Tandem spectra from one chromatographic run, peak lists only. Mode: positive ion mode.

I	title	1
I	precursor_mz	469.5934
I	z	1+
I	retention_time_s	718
ProductMz|rel_int [%]
89.059|100
111.044|31
133.087|42
134.089|14
144.079|16
146.092|16
154.064|15
166.085|13
175.054|25
177.112|41
195.063|12
199.093|10
219.080|21
221.109|24
221.138|20
254.137|15
337.216|13
371.122|13
392.199|11
394.211|14
435.240|14
438.233|8
$$$$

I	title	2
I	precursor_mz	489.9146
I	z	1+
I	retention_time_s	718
ProductMz|rel_int [%]
58.042|10
89.058|17
100.110|5
155.086|10
189.044|14
233.071|22
277.097|23
303.112|5
410.203|6
415.875|5
445.227|11
445.888|6
459.238|5
459.905|50
460.238|13
460.905|8
468.917|5
474.579|100
474.914|41
475.240|23
480.244|6
485.769|6
$$$$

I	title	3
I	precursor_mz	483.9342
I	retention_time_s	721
ProductMz|rel_int [%]
89.058|1
177.107|1
428.147|1
454.966|1
469.257|1
474.333|1
477.264|1
483.934|100
$$$$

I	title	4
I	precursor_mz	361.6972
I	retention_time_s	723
ProductMz|rel_int [%]
167.097|3
177.112|1
188.103|2
210.120|3
219.115|1
232.129|7
233.783|3
243.261|1
248.799|4
258.135|6
328.940|2
349.181|2
350.936|2
352.703|1
357.703|2
357.957|2
361.698|100
$$$$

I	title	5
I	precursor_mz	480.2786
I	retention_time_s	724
ProductMz|rel_int [%]
280.813|1
426.724|2
426.743|1
470.266|2
470.664|1
471.019|1
475.266|2
480.278|100
$$$$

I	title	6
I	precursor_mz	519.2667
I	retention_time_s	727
ProductMz|rel_int [%]
499.275|2
503.260|2
503.743|2
503.935|19
504.023|3
504.109|1
504.263|9
504.604|5
513.605|1
519.267|100
$$$$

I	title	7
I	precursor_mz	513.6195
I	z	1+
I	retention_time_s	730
ProductMz|rel_int [%]
67.014|1
73.067|2
89.060|3
91.066|2
111.041|3
133.051|1
133.086|1
175.055|1
177.079|2
177.114|1
195.059|1
219.084|1
351.153|1
454.908|1
481.933|2
483.592|2
483.923|1
494.352|2
498.606|2
498.940|2
499.611|2
513.620|100
$$$$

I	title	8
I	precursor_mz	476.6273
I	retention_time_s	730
ProductMz|rel_int [%]
86.032|12
89.060|49
102.068|43
117.090|25
124.080|18
133.083|24
155.096|27
177.115|38
192.218|15
200.131|13
221.140|32
243.152|100
265.167|56
287.182|48
323.865|22
331.205|41
331.700|11
353.213|10
375.736|17
397.746|45
447.275|21
461.951|16
$$$$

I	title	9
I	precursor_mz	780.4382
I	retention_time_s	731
ProductMz|rel_int [%]
404.025|1
647.324|1
685.791|1
726.692|2
758.420|1
769.918|1
778.827|2
778.877|1
780.440|100
$$$$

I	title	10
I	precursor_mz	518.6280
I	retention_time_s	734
ProductMz|rel_int [%]
89.060|1
166.095|1
175.083|1
177.109|1
263.137|2
277.807|1
279.087|1
292.839|2
380.894|1
452.268|1
498.959|1
499.299|1
504.361|1
513.305|1
518.627|100
$$$$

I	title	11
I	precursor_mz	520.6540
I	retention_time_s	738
ProductMz|rel_int [%]
73.063|1
89.061|1
102.067|1
124.080|1
133.086|2
155.098|1
177.112|3
199.130|1
221.141|3
243.152|4
265.167|2
287.183|1
294.848|1
298.174|1
309.189|1
397.245|1
441.264|1
520.653|100
$$$$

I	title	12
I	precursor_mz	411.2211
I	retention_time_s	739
ProductMz|rel_int [%]
177.115|1
211.100|2
248.800|2
396.229|1
405.697|1
406.215|1
406.987|2
407.474|2
409.718|1
411.221|100
$$$$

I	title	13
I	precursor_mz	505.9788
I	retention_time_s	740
ProductMz|rel_int [%]
102.067|1
124.083|1
133.086|1
146.092|1
155.100|1
177.113|2
221.137|3
243.152|3
265.164|2
266.172|1
287.177|1
309.201|1
331.205|1
375.227|1
419.261|1
419.755|2
441.261|1
472.282|1
491.280|1
505.979|100
$$$$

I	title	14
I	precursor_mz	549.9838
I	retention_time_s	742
ProductMz|rel_int [%]
133.084|1
177.116|1
210.118|1
221.133|1
232.132|1
235.062|1
254.149|1
277.154|1
345.360|1
386.213|1
397.240|1
535.489|1
549.984|100
$$$$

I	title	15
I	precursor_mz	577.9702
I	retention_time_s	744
ProductMz|rel_int [%]
439.735|1
509.470|1
533.628|2
540.515|1
556.635|1
557.337|2
561.957|1
562.634|16
562.969|9
563.299|3
577.970|100
$$$$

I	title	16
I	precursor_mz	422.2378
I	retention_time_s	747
ProductMz|rel_int [%]
73.063|1
134.091|1
199.093|1
219.109|1
221.139|3
233.789|7
234.117|1
243.153|1
263.142|4
263.802|2
318.367|2
318.681|1
340.690|1
354.106|1
384.923|1
388.292|1
389.657|1
407.247|1
411.306|1
411.485|1
416.968|1
422.239|100
$$$$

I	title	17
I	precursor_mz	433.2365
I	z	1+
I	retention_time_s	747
ProductMz|rel_int [%]
67.015|7
73.025|4
73.065|4
89.060|17
100.990|4
111.043|9
131.057|3
133.086|6
144.075|6
166.085|3
201.109|4
210.143|4
233.070|10
240.113|5
262.124|4
277.094|4
297.144|4
321.125|3
411.463|4
416.963|3
422.227|7
433.235|100
$$$$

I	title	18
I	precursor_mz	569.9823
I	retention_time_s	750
ProductMz|rel_int [%]
89.060|1
133.087|1
221.141|2
265.168|2
335.939|1
430.441|1
508.278|1
515.184|1
535.342|1
549.988|2
555.676|2
563.689|1
569.982|100
$$$$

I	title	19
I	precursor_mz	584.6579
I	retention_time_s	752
ProductMz|rel_int [%]
80.059|2
177.114|1
188.098|1
223.151|1
441.889|1
463.283|2
472.300|1
546.292|1
550.003|1
564.683|3
564.991|3
565.018|1
578.346|1
579.353|1
579.665|2
581.922|1
582.955|3
583.077|1
584.657|100
$$$$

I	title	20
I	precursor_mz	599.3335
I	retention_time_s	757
ProductMz|rel_int [%]
80.054|2
133.085|2
552.070|2
579.353|5
579.698|2
584.979|1
594.042|1
599.335|100
$$$$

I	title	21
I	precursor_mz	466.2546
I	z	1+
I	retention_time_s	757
ProductMz|rel_int [%]
67.014|3
71.049|3
80.054|3
89.060|4
102.042|2
111.046|3
131.058|3
133.088|2
145.013|2
177.113|5
188.103|2
196.087|4
214.112|2
261.083|2
277.096|3
303.117|2
453.904|2
455.247|6
455.500|2
463.255|3
464.369|2
466.254|100
$$$$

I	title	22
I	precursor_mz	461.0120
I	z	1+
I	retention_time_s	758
ProductMz|rel_int [%]
64.009|14
67.016|14
71.049|6
73.026|6
80.055|8
87.043|7
89.060|100
102.064|9
110.041|7
131.058|34
133.088|29
134.087|9
144.077|21
146.067|8
166.085|7
174.074|28
175.087|22
177.111|13
188.099|10
219.111|11
314.828|8
$$$$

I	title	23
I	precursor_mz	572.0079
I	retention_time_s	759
ProductMz|rel_int [%]
89.056|1
144.075|3
243.152|4
250.109|1
251.161|2
349.176|1
489.846|1
559.555|2
563.460|2
566.849|1
567.433|1
569.521|1
570.334|1
572.009|100
$$$$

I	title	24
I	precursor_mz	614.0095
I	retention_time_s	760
ProductMz|rel_int [%]
133.089|2
177.116|2
243.158|1
265.166|2
314.827|1
323.796|2
529.325|2
593.353|1
594.678|2
596.781|2
601.351|2
602.024|1
611.350|2
614.009|100
$$$$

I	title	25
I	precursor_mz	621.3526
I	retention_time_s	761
ProductMz|rel_int [%]
89.061|2
133.083|2
135.101|1
218.100|2
240.113|2
292.844|2
308.189|2
309.188|1
583.122|3
586.693|1
599.999|2
601.361|4
601.695|1
603.712|3
606.618|1
606.659|2
611.675|1
621.354|100
$$$$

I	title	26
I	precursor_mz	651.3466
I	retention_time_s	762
ProductMz|rel_int [%]
185.107|3
211.134|1
253.151|1
552.588|1
592.100|1
629.679|2
630.025|2
636.010|21
636.351|8
636.676|8
638.362|1
643.467|2
643.669|3
648.512|3
648.608|1
651.350|100
$$$$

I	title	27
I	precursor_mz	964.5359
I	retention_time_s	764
ProductMz|rel_int [%]
223.019|1
708.038|1
883.376|2
935.028|1
943.751|2
954.006|1
961.615|2
964.534|100
$$$$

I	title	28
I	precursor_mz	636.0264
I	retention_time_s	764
ProductMz|rel_int [%]
89.057|2
133.087|4
276.154|3
468.948|2
482.262|1
488.530|4
545.268|1
583.297|1
614.339|3
615.019|2
616.025|2
621.330|2
636.027|100
$$$$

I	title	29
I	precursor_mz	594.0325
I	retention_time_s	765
ProductMz|rel_int [%]
89.060|2
102.064|1
133.088|3
175.099|2
177.116|4
221.145|1
243.153|3
309.690|2
331.206|2
334.773|1
397.248|3
419.763|2
441.774|2
463.285|3
464.799|1
507.296|2
568.953|2
573.332|1
594.031|100
$$$$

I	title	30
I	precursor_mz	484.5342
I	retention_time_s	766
ProductMz|rel_int [%]
80.055|2
89.060|1
102.064|1
133.086|3
155.105|2
199.124|2
210.116|2
221.138|2
237.140|2
243.153|4
254.139|1
258.151|2
265.161|2
276.161|1
287.177|2
303.934|2
331.862|2
346.205|2
434.261|2
478.287|1
479.309|1
484.538|100
$$$$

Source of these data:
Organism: Mus musculus
MS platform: 6545 Q-TOF LC/MS
Study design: Bronchoalveolar lavage fluid from mice with or without induced acute respiratory distress syndrome (ARDS) was profiled by untargeted LC-MS/MS. ARDS mice received sham, LPS, or engineered extracellular vesicles (IL4 or IL10) treatments, compared with healthy controls.
Treatment: ARDS, sham treatment
Health: ARDS
Latitude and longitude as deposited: 40.00 N, 83.02 W
Extract: chloroform-methanol-water (1:3:1)
Material: bronchoalveolar lavage fluid
Title: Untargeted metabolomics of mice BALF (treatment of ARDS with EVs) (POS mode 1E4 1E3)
